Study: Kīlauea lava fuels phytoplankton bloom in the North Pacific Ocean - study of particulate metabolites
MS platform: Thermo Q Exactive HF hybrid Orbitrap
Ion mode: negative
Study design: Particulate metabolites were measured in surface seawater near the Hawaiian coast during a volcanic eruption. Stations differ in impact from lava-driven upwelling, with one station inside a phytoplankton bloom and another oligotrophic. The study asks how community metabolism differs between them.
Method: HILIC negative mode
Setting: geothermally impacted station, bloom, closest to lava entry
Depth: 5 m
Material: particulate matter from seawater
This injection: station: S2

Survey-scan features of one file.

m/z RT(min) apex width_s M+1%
284.7680 9.83 9.9e4 27 -
214.0792 9.83 9.1e4 19 -
61.0033 9.83 9.1e4 17 -
60.9474 9.83 9.0e4 29 -
211.9309 9.83 8.8e4 45 -
323.7300 9.83 8.6e4 13 -
205.8491 9.83 8.2e4 24 -
180.8590 9.83 6.7e4 26 -
94.9559 9.85 3.3e5 51 -
312.9087 9.86 3.8e5 31 34
152.9949 9.86 2.2e5 9 -
229.8069 9.86 1.8e5 25 -
292.8684 9.86 7.2e4 31 -
96.9534 9.86 6.2e4 24 -
115.0389 9.86 4.6e4 9 -
186.8822 9.88 2.5e5 51 -
158.9081 9.88 1.6e5 37 -
317.7389 9.88 5.3e4 16 -
188.8793 9.89 3.7e5 47 23
320.7320 9.89 2.7e5 24 34
60.9830 9.89 2.6e5 10 -
290.8711 9.89 1.2e5 25 -
324.7265 9.89 9.7e4 15 -
319.7359 9.89 9.2e4 21 -
340.8416 9.89 8.7e4 7 -
186.8906 9.89 7.3e4 54 -
162.8383 9.89 5.3e4 10 -
286.7652 9.89 4.6e4 12 -
116.9166 9.89 4.0e4 10 -
223.8155 9.91 3.2e5 26 -
318.7350 9.91 2.3e5 20 -
314.9058 9.91 1.8e5 28 -
342.8388 9.91 1.3e5 10 -
259.9209 9.91 7.4e4 14 -
344.8359 9.91 7.4e4 8 -
61.0104 9.91 6.1e4 10 -
168.8355 9.92 5.6e4 15 -
334.7126 9.92 5.5e4 18 -
280.7736 9.92 5.3e4 8 -
322.7294 9.94 1.9e5 21 -
310.8571 9.94 1.7e5 18 -
216.9339 9.94 9.6e4 12 -
282.7709 9.94 8.5e4 18 -
184.8935 9.94 8.4e4 56 -
172.9104 9.94 6.8e4 41 -
338.7069 9.94 4.3e4 13 -
306.8628 9.96 1.8e5 17 35
127.0755 9.96 1.3e5 9 -
332.9164 9.96 1.2e5 37 -
311.9124 9.96 1.1e5 25 -
312.8545 9.96 7.9e4 8 -
329.9229 9.96 7.9e4 36 -
626.1565 9.96 5.4e4 46 -
167.0569 9.96 4.8e4 12 -
330.9193 9.97 2.5e5 32 -
336.8990 9.97 1.7e5 19 -
312.8994 9.97 5.7e4 15 -
217.1077 9.97 4.9e4 9 -
364.8896 9.99 3.2e5 45 25
171.0656 9.99 2.8e5 9 -
209.9338 9.99 2.2e5 30 -
257.9392 9.99 1.0e5 34 -
169.9166 9.99 7.4e4 34 -
336.7099 9.99 6.5e4 25 -
228.9170 9.99 6.0e4 15 -
128.5150 9.99 5.9e4 7 -
94.9239 10.00 3.7e5 15 -
154.9465 10.00 2.7e5 54 -
60.9831 10.00 2.7e5 15 -
61.1147 10.00 1.7e5 9 -
170.9962 10.00 1.5e5 38 -
214.8588 10.00 1.2e5 25 -
122.9510 10.00 8.6e4 28 -
130.5034 10.00 7.2e4 18 -
290.9061 10.00 5.5e4 19 -
605.5176 10.00 5.4e4 33 -
132.8574 10.00 4.6e4 10 -
310.9024 10.02 2.5e5 45 -
308.8602 10.02 2.4e5 18 33
287.9118 10.02 2.1e5 41 -
234.9216 10.02 1.6e5 50 -
240.7896 10.02 1.5e5 26 -
194.8035 10.02 1.3e5 58 -
270.8987 10.02 1.1e5 16 -
196.8012 10.02 9.5e4 33 -
212.8616 10.02 8.9e4 19 -
605.5422 10.02 6.2e4 53 -
192.8056 10.02 6.1e4 70 -
626.1307 10.02 5.4e4 35 -
233.9242 10.03 2.5e5 50 21
366.8867 10.03 1.5e5 32 -
257.9250 10.03 7.8e4 40 -
128.8644 10.03 7.5e4 13 -
173.9567 10.03 6.8e4 24 -
72.9919 10.03 5.3e4 22 -
289.9090 10.05 8.6e4 42 -
368.8487 10.05 6.0e4 7 -
171.9140 10.05 3.8e4 12 -
128.7833 10.05 3.4e4 14 -
107.0352 10.06 2.2e5 5 -
216.8560 10.06 6.9e4 43 -
132.0556 10.06 5.9e4 9 -
187.8829 10.08 8.7e4 34 -
214.0808 10.08 8.2e4 13 -
244.7836 10.08 6.9e4 28 -
115.0390 10.08 6.4e4 6 -
127.0503 10.08 5.0e4 12 -
160.8413 10.08 4.9e4 9 -
95.9565 10.08 4.6e4 5 -
88.0392 10.08 3.7e4 6 -
187.0970 10.09 2.6e5 8 -
242.7867 10.09 1.1e5 24 -
89.0232 10.09 5.2e4 35 -
145.0610 10.09 3.5e4 7 -
130.5034 10.11 7.8e4 7 -
84.0079 10.13 4.7e4 9 -
242.1036 10.13 4.6e4 20 -
106.0399 10.14 1.8e5 6 -
238.7925 10.14 1.0e5 27 -
442.8674 10.16 6.9e4 25 -
170.9130 10.17 1.8e5 57 -
159.0767 10.17 1.7e5 8 -
338.0059 10.17 1.5e5 10 -
346.8799 10.17 1.1e5 35 -
250.9218 10.17 7.9e4 14 -
79.9561 10.17 4.5e4 7 -
156.9963 10.17 4.4e4 14 -
130.5034 10.19 8.8e4 10 -
150.0551 10.20 7.8e4 7 -
292.8918 10.22 2.7e5 47 -
168.9158 10.22 2.1e5 65 -
340.0029 10.22 9.8e4 9 -
138.0188 10.22 6.1e4 13 -
355.9580 10.22 5.3e4 16 -
268.9018 10.23 1.8e5 42 -
87.0076 10.23 6.6e4 59 -
137.9173 10.23 5.3e4 48 -
368.8489 10.25 3.8e4 8 -
103.0389 10.25 3.5e4 11 -
136.8798 10.26 3.8e5 31 -
214.0811 10.26 7.0e4 8 -
167.0125 10.26 4.0e4 6 -
370.8691 10.28 1.7e5 40 -
107.0352 10.28 1.1e5 9 -
132.0556 10.28 1.0e5 8 -
93.9220 10.28 6.5e4 44 -
92.0243 10.28 4.3e4 8 -
181.0712 10.30 8.6e4 23 -
169.0975 10.30 8.2e4 51 -
112.9845 10.31 9.2e4 27 -
110.8979 10.31 3.8e4 8 -
101.0597 10.31 3.2e4 8 -
130.5034 10.33 9.8e4 4 -
293.8914 10.33 7.9e4 38 -
357.9550 10.33 6.4e4 24 -
218.0516 10.33 4.2e4 9 -
113.9228 10.34 2.5e5 63 -
219.0453 10.34 2.2e5 17 -
430.8358 10.34 7.2e4 23 -
206.8223 10.34 3.4e4 9 -
115.9198 10.36 5.4e4 35 -
311.9023 10.36 5.4e4 37 -
72.9919 10.36 3.5e4 7 -
247.0608 10.40 8.5e4 26 -
162.8383 10.40 4.7e4 21 -
424.8560 10.40 3.8e4 6 -
72.9419 10.42 3.7e5 17 -
60.9831 10.42 1.1e5 17 -
316.7231 10.42 7.6e4 33 -
60.8695 10.42 6.1e4 11 -
96.9271 10.42 4.4e4 36 -
168.8355 10.42 3.6e4 8 -
61.0007 10.44 9.7e4 21 -
133.2807 10.44 4.7e4 19 -
228.0701 10.44 4.3e4 10 -
96.9210 10.45 1.2e5 58 -
210.8401 10.45 4.8e4 14 -
160.8414 10.45 3.4e4 10 -
626.1320 10.45 3.3e4 6 -
234.9295 10.45 3.3e4 10 -
202.8280 10.47 6.3e4 35 -
128.5153 10.48 1.0e5 11 -
430.8365 10.48 4.3e4 10 -
136.8907 10.50 1.7e5 20 -
130.5036 10.50 1.1e5 15 -
287.1251 10.50 5.0e4 9 -
116.9274 10.50 4.1e4 20 -
137.9395 10.50 3.7e4 19 -
173.9568 10.51 4.7e4 8 -
213.0728 10.51 4.4e4 10 -
128.5151 10.53 1.0e5 7 -
135.9202 10.53 6.8e4 55 -
314.7263 10.53 6.6e4 38 -
116.9166 10.53 5.5e4 43 -
106.0400 10.55 3.8e5 4 -
204.8251 10.55 8.5e4 58 -
92.0243 10.58 2.7e4 8 -
128.5153 10.59 1.1e5 9 -
321.7331 10.59 3.9e4 10 -
132.0556 10.61 5.0e4 8 -
311.9123 10.61 4.5e4 24 -
316.7380 10.61 4.5e4 11 -
106.0400 10.62 2.7e5 5 -
138.0188 10.62 5.3e4 15 -
132.8567 10.62 5.2e4 36 -
127.8965 10.64 6.2e4 26 -
207.8463 10.64 4.5e4 5 -
215.0326 10.65 1.5e5 18 -
217.0296 10.65 5.6e4 16 -
168.8355 10.65 4.9e4 6 -
142.9143 10.65 4.6e4 37 -
197.9575 10.67 4.9e4 30 -
130.5034 10.68 9.9e4 6 -
152.9951 10.70 6.5e4 7 -
259.9211 10.70 4.3e4 13 -
214.8588 10.70 3.7e4 6 -
60.9832 10.71 4.4e4 9 -
167.0125 10.73 2.6e5 21 -
257.9252 10.73 4.8e4 4 -
123.9010 10.75 3.2e5 27 -
99.9247 10.75 1.0e5 33 -
203.0922 10.75 4.5e4 6 -
252.9418 10.75 3.8e4 9 -
198.9539 10.76 2.0e5 26 -
108.9008 10.76 6.4e4 53 -
123.9482 10.78 9.1e4 14 -
152.8558 10.78 4.9e4 14 -
160.0274 10.78 4.4e4 12 -
184.0068 10.79 1.7e5 210 -
303.9909 10.79 5.3e4 7 -
304.9868 10.81 1.1e5 8 -
236.1140 10.81 1.0e5 10 -
131.0267 10.81 4.2e4 10 -
139.9208 10.81 3.8e4 8 -
342.9606 10.82 7.7e4 7 -
286.1064 10.82 7.7e4 10 -
302.9897 10.84 2.6e5 8 -
398.9096 10.84 2.4e5 7 26
396.9125 10.85 1.9e5 8 37
112.9845 10.85 8.4e4 45 -
595.4977 10.85 5.0e4 11 -
837.3414 10.87 1.7e5 11 -
517.9902 10.87 1.4e5 8 -
355.9849 10.87 1.2e5 11 -
409.9865 10.87 1.1e5 13 -
641.6646 10.87 1.1e5 8 -
587.9957 10.87 9.8e4 6 -
382.4864 10.87 7.6e4 6 -
731.3328 10.87 5.0e4 6 -
551.9943 10.88 1.3e5 7 -
783.0065 10.88 1.2e5 7 -
597.4949 10.88 5.5e4 14 -
197.9728 10.90 3.8e5 11 -
125.9454 10.90 2.5e5 7 -
330.4818 10.90 2.3e5 9 -
515.9935 10.90 2.0e5 10 -
696.6655 10.90 2.0e5 5 -
840.0039 10.90 1.8e5 8 -
288.9093 10.90 1.8e5 6 -
500.3227 10.90 1.7e5 8 -
496.9944 10.90 1.6e5 6 -
106.9217 10.90 1.6e5 11 -
462.9904 10.90 1.5e5 10 -
108.9187 10.90 1.4e5 11 -
303.9801 10.90 1.4e5 11 -
331.4802 10.90 1.4e5 8 -
260.7613 10.90 1.3e5 11 -
552.6609 10.90 1.2e5 6 -
783.6709 10.90 1.2e5 8 -
163.0427 10.90 1.2e5 10 -
461.9914 10.90 1.2e5 9 -
622.9981 10.90 1.1e5 5 -
490.4900 10.90 1.1e5 10 48
357.9818 10.90 1.1e5 10 -
411.9839 10.90 9.7e4 6 -
621.9993 10.90 9.4e4 9 -
730.0034 10.90 9.2e4 9 -
383.4855 10.90 9.0e4 8 -
209.9339 10.90 8.8e4 6 -
234.9217 10.90 8.8e4 6 -
517.3248 10.90 8.5e4 6 -
310.9025 10.90 8.4e4 6 -
787.0003 10.90 8.1e4 8 -
287.9120 10.90 7.9e4 5 -
364.8895 10.90 7.7e4 8 -
596.4969 10.90 7.7e4 10 -
305.9770 10.90 7.5e4 10 -
568.9983 10.90 6.0e4 7 -
329.4832 10.91 2.4e5 10 -
695.3340 10.91 2.1e5 8 -
130.5033 10.91 1.9e5 7 -
694.0029 10.91 1.8e5 8 -
838.6723 10.91 1.7e5 8 82
354.9864 10.91 1.6e5 9 -
356.9835 10.91 1.6e5 7 -
499.6570 10.91 1.6e5 9 -
693.3362 10.91 1.3e5 7 -
784.3378 10.91 1.3e5 6 -
660.6647 10.91 1.3e5 6 -
250.9767 10.91 1.1e5 9 -
292.8918 10.91 1.1e5 5 -
640.9983 10.91 1.0e5 9 -
233.9242 10.91 9.6e4 5 -
820.3407 10.91 9.2e4 7 -
270.8985 10.91 9.0e4 4 -
840.6715 10.91 8.9e4 10 -
435.4902 10.91 8.7e4 6 -
408.9877 10.91 8.1e4 11 -
803.3359 10.91 7.9e4 9 -
368.6653 10.91 7.6e4 8 -
841.3359 10.91 6.8e4 7 -
437.4869 10.91 6.3e4 8 -
256.7673 10.93 3.8e5 25 -
123.9482 10.93 3.2e5 11 -
694.6685 10.93 2.7e5 6 -
498.3247 10.93 2.6e5 6 -
836.0093 10.93 2.5e5 6 76
692.6686 10.93 1.8e5 5 -
91.9656 10.93 1.6e5 9 -
128.5153 10.93 1.6e5 6 -
785.0043 10.93 1.2e5 8 -
587.3316 10.93 1.0e5 7 -
694.3356 10.93 1.0e5 6 -
227.7372 10.93 1.0e5 11 -
501.6545 10.93 1.0e5 8 -
834.0134 10.93 9.9e4 8 -
800.6743 10.93 9.9e4 8 -
657.3357 10.93 9.4e4 9 -
553.3265 10.93 8.9e4 9 -
623.9961 10.93 8.8e4 16 -
299.9860 10.93 8.5e4 12 -
94.9300 10.93 8.5e4 11 -
127.9424 10.93 8.4e4 10 -
835.3446 10.93 8.0e4 7 -
445.9878 10.93 7.5e4 10 -
766.0052 10.93 7.3e4 5 -
588.6640 10.93 7.0e4 7 -
606.3290 10.93 6.9e4 6 -
515.3264 10.93 6.5e4 13 -
332.4791 10.93 5.3e4 9 -
569.9951 10.93 4.4e4 9 -
74.9390 10.95 3.4e5 14 -
258.7643 10.95 3.3e5 10 -
838.0069 10.95 3.0e5 10 -
150.8599 10.95 2.9e5 30 -
836.6747 10.95 2.0e5 10 95
839.3389 10.95 2.0e5 10 -
328.4845 10.95 1.9e5 9 -
82.9530 10.95 1.8e5 4 -
497.6605 10.95 1.7e5 8 -
802.0064 10.95 1.6e5 6 -
93.9220 10.95 1.3e5 9 -
407.9891 10.95 1.2e5 7 -
785.6719 10.95 1.1e5 7 -
464.9869 10.95 1.1e5 7 -
246.9824 10.95 9.4e4 9 -
95.9191 10.95 8.9e4 13 -
358.9807 10.95 8.9e4 6 -
428.3194 10.95 6.3e4 7 -
498.9917 10.96 2.1e5 8 -
696.0001 10.96 2.0e5 8 -
301.9829 10.96 1.5e5 10 -
243.0987 10.96 1.2e5 12 -
199.9698 10.96 8.5e4 11 -
132.4917 10.96 6.4e4 11 -
131.2744 10.98 1.8e5 10 -
130.5036 10.98 1.6e5 4 -
129.2685 10.98 1.6e5 9 -
128.5155 10.98 1.5e5 4 -
659.3338 10.98 1.0e5 8 -
489.4917 10.98 8.7e4 9 -
133.2807 10.98 7.4e4 7 -
254.7702 10.99 2.8e5 14 -
132.9145 10.99 6.9e4 4 -
190.8766 11.01 2.5e5 4 -
240.7895 11.01 2.4e5 3 -
316.7379 11.01 2.0e5 4 -
319.7361 11.01 2.0e5 3 -
324.7266 11.01 1.6e5 5 -
227.7335 11.01 1.0e5 16 -
140.9176 11.02 2.9e5 19 -
166.8348 11.02 1.8e5 5 -
184.8936 11.02 1.7e5 5 -
186.8906 11.02 1.4e5 4 -
169.9166 11.02 1.4e5 5 -
135.8938 11.02 9.4e4 4 -
257.9393 11.02 8.5e4 11 -
171.8307 11.04 3.4e5 4 -
136.8907 11.04 3.2e5 7 -
170.8326 11.04 2.1e5 9 -
168.8355 11.04 1.6e5 6 -
138.8592 11.04 1.4e5 11 -
172.8298 11.04 1.4e5 4 -
174.8279 11.04 6.1e4 10 -
115.0026 11.05 3.8e5 7 -
152.9469 11.05 2.8e5 59 -
93.9596 11.05 2.6e5 28 -
71.0126 11.05 1.6e5 7 -
180.8124 11.05 1.3e5 25 -
210.9381 11.05 9.8e4 25 -
